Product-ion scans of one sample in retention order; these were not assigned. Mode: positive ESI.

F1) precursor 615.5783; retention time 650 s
+++ (25-100%): 615.581
++ (5-25%): 611.900 / 612.386 / 612.895 / 613.349
+ (0-5%): 87.043 / 177.016 / 203.129 / 220.062 / 226.951 / 269.252 / 276.208 / 283.262 / 346.291 / 381.290 / 403.130 / 515.313 / 563.305 / 573.357 / 582.862 / 611.426 / 612.454 / 612.850 / 613.397 / 613.531 / 613.552 / 613.630 / 613.958

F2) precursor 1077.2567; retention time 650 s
+++ (25-100%): 1077.255
++ (5-25%): 1073.758 / 1074.273 / 1074.780 / 1075.276 / 1075.733
+ (0-5%): 87.042 / 117.090 / 175.132 / 226.951 / 273.178 / 389.249 / 505.324 / 621.417 / 679.464 / 738.509 / 795.538 / 853.599 / 854.592 / 911.628 / 969.671 / 970.685 / 1047.714 / 1049.223 / 1052.734 / 1053.718 / 1066.266 / 1073.241

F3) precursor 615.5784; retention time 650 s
+++ (25-100%): 615.581
++ (5-25%): 612.406
+ (0-5%): 113.139 / 133.086 / 135.972 / 203.131 / 241.110 / 283.258 / 284.914 / 300.305 / 328.200 / 334.948 / 337.109 / 419.026 / 430.914 / 452.666 / 497.127 / 525.519 / 563.597 / 590.411 / 611.890 / 612.899 / 613.071 / 613.337 / 613.423 / 613.511 / 613.701 / 613.912

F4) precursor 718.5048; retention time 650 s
+++ (25-100%): 87.043 / 99.079 / 117.090 / 175.133 / 195.147 / 200.118 / 215.148 / 233.172 / 235.159 / 247.832 / 248.164 / 267.175 / 283.261 / 302.209 / 380.245 / 389.256 / 438.288 / 447.291 / 467.317 / 496.325 / 496.838 / 554.373 / 563.368 / 621.420 / 679.466 / 715.474 / 715.815 / 716.505

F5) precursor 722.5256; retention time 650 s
+++ (25-100%): 81.030 / 87.043 / 99.080 / 117.088 / 175.132 / 233.172 / 244.162 / 247.830 / 273.182 / 331.215 / 380.748 / 389.250 / 409.271 / 438.292 / 438.791 / 447.291 / 467.307 / 496.326 / 505.339 / 525.354 / 525.859 / 564.385 / 621.415 / 622.418 / 641.928 / 679.458 / 685.439 / 718.171

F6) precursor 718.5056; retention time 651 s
+++ (25-100%): 81.029 / 87.045 / 99.079 / 117.090 / 175.130 / 186.125 / 244.169 / 247.829 / 267.181 / 283.261 / 313.195 / 331.202 / 380.242 / 389.252 / 409.265 / 438.298 / 447.297 / 448.294 / 467.309 / 496.332 / 505.336 / 525.350 / 563.378 / 564.381 / 621.421 / 679.463 / 715.816 / 716.475

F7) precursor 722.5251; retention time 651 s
+++ (25-100%): 81.028 / 99.077 / 101.094 / 117.089 / 157.121 / 175.133 / 186.125 / 233.176 / 244.165 / 267.179 / 273.187 / 286.859 / 305.875 / 331.211 / 383.260 / 389.251 / 409.264 / 447.292 / 467.303 / 496.331 / 505.333 / 554.373 / 563.377 / 621.426 / 679.459 / 680.460 / 685.437 / 718.502

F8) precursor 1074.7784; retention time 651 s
+++ (25-100%): 1074.775
++ (5-25%): 87.041 / 117.088 / 175.133 / 505.340 / 564.379 / 621.421 / 679.445 / 680.472 / 724.031 / 737.520 / 795.540 / 853.583 / 854.570 / 911.632 / 969.669 / 1027.711 / 1053.215 / 1067.961 / 1068.883 / 1071.771 / 1071.812 / 1072.788 / 1073.248

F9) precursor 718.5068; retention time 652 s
+++ (25-100%): 81.030 / 87.044 / 99.078 / 117.090 / 157.121 / 186.127 / 233.176 / 283.264 / 313.197 / 337.107 / 371.240 / 380.252 / 380.752 / 389.250 / 409.263 / 429.286 / 438.290 / 447.292 / 467.308 / 496.335 / 496.832 / 505.334 / 525.353 / 545.374 / 554.372 / 563.380 / 621.413 / 679.465

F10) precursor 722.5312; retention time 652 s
+++ (25-100%): 99.079 / 117.090 / 157.122 / 215.145 / 247.829 / 267.175 / 273.184 / 286.859 / 302.210 / 305.871 / 325.218 / 344.900 / 363.913 / 380.246 / 389.251 / 409.264 / 438.289 / 438.791 / 447.293 / 467.311 / 496.329 / 496.832 / 505.334 / 525.853 / 563.371 / 621.413 / 679.461 / 685.434

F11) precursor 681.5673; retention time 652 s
+++ (25-100%): 337.104 / 365.136 / 681.566
++ (5-25%): 338.110 / 366.139 / 495.269 / 663.462 / 679.454
+ (0-5%): 365.084 / 439.213 / 678.414

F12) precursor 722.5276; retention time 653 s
+++ (25-100%): 87.041 / 99.079 / 117.090 / 157.119 / 175.132 / 186.124 / 215.145 / 247.828 / 267.177 / 273.188 / 305.875 / 325.219 / 344.897 / 389.255 / 409.271 / 447.294 / 467.310 / 467.811 / 496.330 / 505.333 / 525.349 / 525.856 / 563.373 / 621.421 / 679.464 / 685.435 / 718.171 / 718.507

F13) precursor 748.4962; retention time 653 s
+++ (25-100%): 309.280 / 725.504 / 725.832 / 726.166 / 726.504
++ (5-25%): 101.099 / 337.106 / 615.569 / 676.581 / 724.816 / 725.408 / 726.837 / 744.494 / 744.838 / 745.185 / 745.509 / 745.859 / 746.067 / 746.504 / 746.605
+ (0-5%): 87.041 / 101.070 / 309.253 / 726.649 / 727.175 / 745.451

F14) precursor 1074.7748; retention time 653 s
+++ (25-100%): 99.079 / 117.090 / 621.417 / 737.503 / 795.554 / 796.537 / 853.595 / 911.634 / 969.670 / 1074.777
++ (5-25%): 87.041 / 115.072 / 175.133 / 313.199 / 353.230 / 447.285 / 483.376 / 563.381 / 564.375 / 679.414 / 680.450 / 738.517 / 796.585 / 854.586 / 912.639 / 1028.707 / 1072.287 / 1073.255

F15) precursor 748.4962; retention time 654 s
+++ (25-100%): 725.502 / 725.831 / 726.167 / 726.503 / 745.177
++ (5-25%): 257.144 / 307.959 / 309.279 / 380.237 / 469.353 / 615.574 / 662.592 / 676.590 / 720.173 / 726.368 / 726.827 / 729.510 / 744.509 / 744.562 / 744.850 / 745.350 / 745.496 / 745.613 / 746.515 / 746.589 / 746.646 / 746.981
+ (0-5%): 663.946

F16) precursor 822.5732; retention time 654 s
+++ (25-100%): 822.565
++ (5-25%): 87.043 / 115.074 / 117.090 / 175.131 / 337.106 / 737.513 / 802.883 / 803.212 / 803.554 / 815.252 / 819.912 / 820.244 / 820.585 / 820.909
+ (0-5%): 198.999 / 380.251 / 389.780 / 554.870 / 615.574 / 620.397 / 670.961 / 736.942 / 777.532 / 797.889 / 806.892 / 820.740 / 821.065

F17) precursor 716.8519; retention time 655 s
+++ (25-100%): 81.029 / 108.085 / 117.090 / 175.129 / 186.126 / 215.147 / 247.828 / 248.162 / 267.177 / 302.206 / 306.205 / 325.223 / 344.905 / 380.243 / 389.251 / 409.263 / 438.287 / 447.293 / 467.312 / 467.811 / 496.330 / 505.330 / 525.349 / 525.849 / 554.374 / 563.374 / 621.421 / 679.458

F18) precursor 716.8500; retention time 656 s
+++ (25-100%): 99.079 / 117.090 / 157.121 / 175.129 / 215.143 / 233.171 / 247.830 / 273.185 / 371.235 / 380.250 / 389.249 / 409.268 / 409.767 / 438.285 / 447.289 / 467.309 / 467.810 / 496.328 / 505.332 / 525.353 / 563.374 / 583.392 / 621.412 / 679.463
++ (5-25%): 115.072 / 305.868 / 331.206 / 641.950

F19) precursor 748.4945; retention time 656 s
+++ (25-100%): 725.491 / 725.830 / 726.161 / 726.497 / 744.834
++ (5-25%): 309.276 / 615.597 / 725.430 / 726.086 / 726.829 / 744.492 / 745.162 / 745.508 / 745.797 / 748.496
+ (0-5%): 596.885 / 677.585 / 745.290 / 746.524 / 746.580 / 746.646

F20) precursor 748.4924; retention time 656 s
+++ (25-100%): 725.499 / 725.835 / 726.168 / 726.506 / 744.506 / 744.832 / 745.175
++ (5-25%): 226.950 / 309.277 / 337.104 / 725.399 / 726.420 / 726.848 / 727.173 / 745.401 / 745.506 / 745.848 / 746.538 / 746.666 / 748.497
+ (0-5%): 87.040 / 310.280 / 481.355 / 615.579 / 726.326 / 746.161

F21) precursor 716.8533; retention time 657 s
+++ (25-100%): 81.029 / 99.080 / 101.094 / 117.088 / 157.103 / 175.133 / 233.175 / 247.826 / 267.182 / 273.186 / 305.869 / 313.197 / 325.218 / 380.244 / 389.255 / 409.266 / 409.769 / 438.289 / 438.789 / 447.291 / 467.308 / 496.324 / 505.333 / 554.371 / 554.872 / 563.378 / 621.418 / 679.457

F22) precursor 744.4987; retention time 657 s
+++ (25-100%): 725.496 / 725.831 / 726.163 / 726.506 / 742.505 / 744.506
++ (5-25%): 81.028 / 87.043 / 101.101 / 200.123 / 218.040 / 287.187 / 309.275 / 337.103 / 365.132 / 379.230 / 387.233 / 676.595 / 719.500 / 724.805 / 725.767 / 726.829 / 727.135 / 727.397 / 741.529 / 742.851

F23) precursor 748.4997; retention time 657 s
+++ (25-100%): 725.498 / 725.836 / 726.172 / 726.505 / 744.840 / 745.180
++ (5-25%): 309.282 / 387.242 / 725.944 / 726.100 / 726.836 / 744.508 / 745.415 / 745.516 / 746.175 / 746.523 / 748.491
+ (0-5%): 233.172 / 725.735 / 727.177 / 746.438

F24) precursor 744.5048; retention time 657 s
+++ (25-100%): 725.503 / 725.838 / 726.167 / 726.501 / 742.513 / 744.502
++ (5-25%): 81.031 / 87.041 / 99.081 / 200.125 / 235.162 / 291.227 / 309.283 / 365.151 / 615.576 / 676.578 / 721.508 / 725.436 / 726.843 / 740.500 / 740.848 / 741.176 / 741.475 / 741.501 / 742.010 / 742.639 / 742.844

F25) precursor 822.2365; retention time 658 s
+++ (25-100%): 820.577 / 822.236
++ (5-25%): 117.088 / 325.218 / 331.228 / 447.293 / 496.830 / 525.356 / 725.492 / 802.873 / 820.252
+ (0-5%): 99.081 / 273.186 / 380.746 / 409.277 / 481.807 / 496.338 / 554.381 / 563.371 / 726.106 / 726.513 / 738.531 / 795.243 / 803.220 / 806.919 / 818.571 / 819.265 / 819.921

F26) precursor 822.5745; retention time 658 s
+++ (25-100%): 820.909 / 822.565
++ (5-25%): 99.080 / 325.216 / 496.326 / 737.503 / 819.567 / 819.893 / 820.579
+ (0-5%): 87.041 / 117.090 / 175.127 / 409.266 / 447.295 / 458.828 / 467.304 / 503.321 / 555.381 / 583.397 / 615.568 / 616.597 / 725.487 / 795.549 / 803.220 / 803.564 / 803.908 / 819.262 / 821.056

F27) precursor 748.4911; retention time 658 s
+++ (25-100%): 725.499 / 725.830 / 726.168 / 726.504 / 744.496 / 744.834 / 745.168
++ (5-25%): 309.278 / 724.803 / 725.590 / 726.826 / 744.586 / 745.288 / 745.503 / 745.839 / 746.164 / 746.649 / 748.494
+ (0-5%): 365.160 / 505.331 / 725.989 / 745.326 / 745.409

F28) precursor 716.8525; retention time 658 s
+++ (25-100%): 81.029 / 99.078 / 117.089 / 175.133 / 186.124 / 233.174 / 247.828 / 267.181 / 286.859 / 305.869 / 325.216 / 380.246 / 380.745 / 389.252 / 409.267 / 409.771 / 438.286 / 438.787 / 447.298 / 467.310 / 467.810 / 496.332 / 496.831 / 505.329 / 525.350 / 554.368 / 563.372 / 679.453

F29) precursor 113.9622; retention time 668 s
+++ (25-100%): 90.946 / 113.962
++ (5-25%): 100.942 / 108.957

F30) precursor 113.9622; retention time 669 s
+++ (25-100%): 90.946 / 113.962
++ (5-25%): 100.942 / 108.956

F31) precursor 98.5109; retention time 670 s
+++ (25-100%): 87.004 / 96.008
++ (5-25%): 77.998 / 80.971 / 81.922 / 88.951 / 89.005 / 90.947 / 95.010
+ (0-5%): 86.004 / 86.976 / 87.993

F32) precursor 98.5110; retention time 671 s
+++ (25-100%): 87.004 / 96.007
++ (5-25%): 86.002 / 95.010 / 97.009
+ (0-5%): 89.002

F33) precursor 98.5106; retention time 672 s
+++ (25-100%): 87.003 / 96.008
++ (5-25%): 78.000 / 86.004 / 88.002 / 90.945 / 97.010

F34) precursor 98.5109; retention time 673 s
+++ (25-100%): 87.003 / 96.008 / 97.008
++ (5-25%): 77.999 / 88.004 / 90.944 / 95.008
+ (0-5%): 86.976 / 88.953 / 89.004

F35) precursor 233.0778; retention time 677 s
+++ (25-100%): 170.914 / 188.924 / 211.941 / 233.075
++ (5-25%): 105.011 / 105.030 / 106.039 / 136.929 / 137.961 / 150.986 / 158.903 / 162.967 / 176.944 / 180.908 / 186.930 / 191.933 / 193.939 / 197.012 / 206.072 / 209.067 / 209.946 / 210.934 / 215.008 / 218.043 / 218.068 / 221.275 / 226.962 / 229.942

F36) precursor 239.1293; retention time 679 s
+++ (25-100%): 163.074 / 211.939
++ (5-25%): 105.028 / 117.089 / 150.982 / 154.085 / 162.910 / 164.076 / 170.909 / 172.923 / 174.906 / 178.946 / 185.926 / 188.902 / 188.923 / 190.942 / 193.931 / 196.915 / 196.958 / 197.012 / 198.184 / 206.933 / 210.894 / 216.093 / 216.894 / 216.922 / 233.926 / 234.911

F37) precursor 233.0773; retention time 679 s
+++ (25-100%): 211.941 / 233.079
++ (5-25%): 77.035 / 105.015 / 105.032 / 106.034 / 150.984 / 154.990 / 160.991 / 166.942 / 170.908 / 171.924 / 172.946 / 175.839 / 176.972 / 188.927 / 190.937 / 191.072 / 191.940 / 192.006 / 193.936 / 197.001 / 209.064 / 209.932 / 210.927 / 219.929 / 221.078 / 221.945

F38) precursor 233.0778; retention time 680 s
+++ (25-100%): 188.922 / 211.935 / 233.076
++ (5-25%): 128.964 / 152.905 / 162.902 / 170.915 / 173.002 / 189.048 / 191.938 / 192.931 / 201.917 / 205.919 / 206.936 / 208.933 / 209.061 / 210.932 / 212.980 / 215.024 / 220.908 / 220.985 / 228.900
+ (0-5%): 105.033 / 163.060 / 168.898 / 179.003 / 183.045 / 221.075

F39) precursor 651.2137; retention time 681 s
+++ (25-100%): 337.105 / 338.107
++ (5-25%): 105.034 / 165.088 / 267.006 / 269.793 / 308.939 / 314.871 / 316.128 / 337.940 / 338.045 / 339.113 / 340.115 / 352.820 / 355.210 / 468.759 / 472.252 / 558.909 / 566.951 / 569.770 / 577.699 / 582.164 / 589.309 / 604.385 / 615.686 / 624.711 / 639.826 / 647.938

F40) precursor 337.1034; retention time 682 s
+++ (25-100%): 337.103
++ (5-25%): 330.846
+ (0-5%): 98.982 / 149.129 / 156.994 / 205.890 / 206.055 / 208.837 / 231.050 / 242.852 / 244.855 / 250.879 / 267.850 / 268.891 / 269.830 / 277.910 / 292.891 / 293.012 / 294.824 / 312.811 / 312.839 / 312.889 / 313.896 / 314.873 / 315.353 / 322.835 / 332.855 / 335.183

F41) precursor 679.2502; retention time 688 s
+++ (25-100%): 337.100 / 365.135
++ (5-25%): 193.978 / 223.204 / 243.095 / 249.895 / 273.029 / 314.850 / 338.105 / 339.109 / 343.155 / 364.735 / 365.087 / 366.138 / 367.135 / 391.989 / 470.057 / 478.736 / 498.046 / 524.670 / 537.889 / 549.628 / 573.015 / 592.911 / 623.000 / 625.682 / 626.241 / 645.893

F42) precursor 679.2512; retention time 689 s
+++ (25-100%): 337.103 / 365.133
++ (5-25%): 163.078 / 164.082 / 338.107 / 339.115 / 343.149 / 366.148 / 367.142 / 404.811 / 419.719 / 442.915 / 467.016 / 553.860 / 606.587 / 631.542 / 639.228 / 639.279 / 676.676
+ (0-5%): 105.028 / 150.061 / 508.034 / 511.764 / 542.831 / 583.479 / 624.735 / 636.673 / 642.888

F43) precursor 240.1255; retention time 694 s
+++ (25-100%): 105.031 / 163.075
++ (5-25%): 95.046 / 101.060 / 103.074 / 106.036 / 113.060 / 117.092 / 123.041 / 125.094 / 160.936 / 164.077 / 188.923 / 197.924 / 205.927 / 207.979 / 209.080 / 211.939 / 216.139 / 216.895 / 219.956 / 231.998 / 237.031
+ (0-5%): 196.088 / 212.941 / 215.910 / 216.920

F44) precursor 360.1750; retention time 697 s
+++ (25-100%): 105.032 / 163.075
++ (5-25%): 164.076 / 314.892 / 332.862 / 332.881
+ (0-5%): 234.909 / 347.847

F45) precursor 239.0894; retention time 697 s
+++ (25-100%): 105.033 / 163.074
++ (5-25%): 106.048 / 117.088 / 149.973 / 150.984 / 155.967 / 163.035 / 164.079 / 165.077 / 178.952 / 188.924 / 192.920 / 205.918 / 207.063 / 211.936 / 212.943 / 215.933 / 215.998 / 216.928 / 221.185
+ (0-5%): 171.922 / 185.127 / 199.036

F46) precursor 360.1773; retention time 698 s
+++ (25-100%): 163.074
++ (5-25%): 105.033 / 164.080
+ (0-5%): 165.080 / 300.992

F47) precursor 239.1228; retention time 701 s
+++ (25-100%): 105.032 / 163.073
++ (5-25%): 117.085 / 123.038 / 151.106 / 154.126 / 159.118 / 164.078 / 170.916 / 178.930 / 188.924 / 196.964 / 206.909 / 211.938 / 223.938 / 226.948 / 233.885 / 234.995 / 239.127
+ (0-5%): 104.964 / 169.095 / 171.915 / 193.925 / 206.933 / 223.118

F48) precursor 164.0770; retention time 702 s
+++ (25-100%): 105.032 / 164.079
++ (5-25%): 77.038 / 84.957 / 95.047 / 99.952 / 106.034 / 119.974 / 139.978 / 147.064 / 148.071

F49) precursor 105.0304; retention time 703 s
+++ (25-100%): 105.033
++ (5-25%): 77.038 / 95.043

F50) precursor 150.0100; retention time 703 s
+++ (25-100%): 105.033
++ (5-25%): 106.033 / 131.985 / 132.000
+ (0-5%): 150.013

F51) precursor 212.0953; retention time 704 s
+++ (25-100%): 105.033 / 149.058
++ (5-25%): 150.063
+ (0-5%): 136.933 / 170.918

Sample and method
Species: Homo sapiens
MS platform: maXis
Material: feces
Data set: Danone fermentation study
